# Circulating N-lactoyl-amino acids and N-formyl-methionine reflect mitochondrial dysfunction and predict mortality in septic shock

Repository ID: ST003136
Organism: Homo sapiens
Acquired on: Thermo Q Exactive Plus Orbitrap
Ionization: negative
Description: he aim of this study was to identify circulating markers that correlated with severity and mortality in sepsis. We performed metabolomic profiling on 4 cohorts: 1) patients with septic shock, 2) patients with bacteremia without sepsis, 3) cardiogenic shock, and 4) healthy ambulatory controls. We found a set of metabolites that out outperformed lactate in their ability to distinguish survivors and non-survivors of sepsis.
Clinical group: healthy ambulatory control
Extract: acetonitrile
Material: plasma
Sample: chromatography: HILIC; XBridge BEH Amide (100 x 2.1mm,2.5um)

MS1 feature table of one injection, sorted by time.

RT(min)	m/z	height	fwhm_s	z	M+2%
4.78	166.003	1.8e5	7	-	-
4.78	343.187	1.8e5	6	-	-
4.78	383.122	1.7e5	5	-	-
4.78	163.040	1.7e5	6	-	-
4.78	305.039	1.6e5	7	-	-
4.78	339.056	7.9e4	11	-	-
4.78	401.062	7.6e4	7	-	-
4.78	588.144	7.1e4	5	-	-
4.78	541.265	6.8e4	6	-	-
4.78	107.050	6.7e4	5	-	-
4.78	208.061	5.3e4	8	-	-
4.78	93.035	4.6e4	7	-	-
4.78	606.083	4.6e4	6	-	-
4.78	181.000	4.2e4	14	-	-
4.78	245.078	3.8e4	7	-	-
4.78	265.039	3.6e4	8	-	-
4.80	129.019	5.3e5	8	-	-
4.80	85.005	4.8e5	8	-	-
4.80	403.027	3.1e5	8	1	-
4.80	797.096	2.7e5	7	1	-
4.80	360.130	1.8e5	7	-	-
4.80	324.073	1.1e5	9	-	-
4.80	379.069	1.0e5	13	-	-
4.80	202.049	9.3e4	8	-	-
4.80	281.957	8.0e4	11	-	-
4.80	299.968	7.3e4	12	-	-
4.80	183.379	6.6e4	5	-	-
4.80	795.130	4.6e4	6	-	-
4.80	156.001	4.4e4	42	-	-
4.80	88.988	4.4e4	12	-	-
4.80	410.147	3.8e4	5	-	-
4.82	182.021	2.7e5	7	-	-
4.82	239.991	2.1e5	11	-	-
4.82	143.035	1.6e5	7	-	-
4.82	409.035	1.2e5	9	-	-
4.82	267.010	1.1e5	9	-	-
4.82	445.012	1.0e5	9	-	-
4.82	217.083	9.5e4	7	-	-
4.82	165.023	9.4e4	7	-	-
4.82	467.091	8.6e4	7	-	-
4.82	344.073	7.0e4	8	-	-
4.82	200.986	6.9e4	13	-	-
4.82	218.031	4.6e4	15	-	-
4.82	361.007	4.4e4	12	-	-
4.82	220.887	3.8e4	37	-	-
4.84	339.092	4.8e5	7	-	-
4.84	241.027	2.7e5	5	-	-
4.84	281.005	2.3e5	5	-	-
4.84	171.066	1.4e5	7	-	-
4.84	152.996	8.2e4	5	-	-
4.84	241.988	7.1e4	11	-	-
4.84	181.060	6.1e4	5	-	-
4.84	159.066	6.1e4	9	-	-
4.84	191.108	4.9e4	16	-	-
4.86	476.025	4.2e5	7	-	-
4.86	145.014	4.1e5	13	-	-
4.86	134.028	4.1e5	7	-	-
4.86	534.050	3.8e5	4	-	-
4.86	156.053	2.5e5	14	-	-
4.86	74.025	2.3e5	5	-	-
4.86	296.135	1.9e5	6	-	-
4.86	345.002	1.3e5	5	-	-
4.86	156.064	1.2e5	7	-	-
4.86	194.906	1.2e5	12	-	-
4.86	114.936	1.1e5	8	-	-
4.86	327.063	1.0e5	6	-	-
4.86	333.056	9.4e4	5	-	-
4.86	351.011	8.3e4	9	-	-
4.86	214.049	5.9e4	6	-	-
4.86	237.072	5.9e4	8	-	-
4.86	331.024	5.8e4	7	-	-
4.86	292.034	5.6e4	6	-	-
4.86	411.032	5.2e4	11	-	-
4.86	200.969	5.1e4	6	-	-
4.88	198.075	5.7e5	7	-	-
4.88	117.069	3.6e5	7	-	-
4.88	144.066	2.3e5	7	-	-
4.88	218.103	2.1e5	6	-	-
4.88	326.109	1.5e5	7	-	-
4.88	104.036	1.1e5	6	-	-
4.88	132.868	1.1e5	15	-	-
4.88	334.095	9.0e4	8	-	-
4.88	601.040	7.0e4	5	-	-
4.88	419.113	6.2e4	6	-	-
4.88	579.057	6.0e4	6	-	-
4.88	135.895	5.3e4	7	-	-
4.88	134.865	5.3e4	8	-	-
4.88	245.971	4.5e4	5	-	-
4.88	234.062	3.1e4	9	-	-
4.90	521.033	6.5e5	6	-	-
4.90	307.047	6.5e5	7	-	-
4.90	499.051	5.9e5	6	-	-
4.90	124.002	4.9e5	12	-	-
4.90	227.961	4.0e5	6	-	-
4.90	418.001	3.9e5	6	-	-
4.90	134.895	3.6e5	7	-	-
4.90	257.078	2.4e5	5	-	-
4.90	174.077	2.3e5	6	-	-
4.90	275.032	2.0e5	6	-	-
4.90	124.053	1.7e5	4	-	-
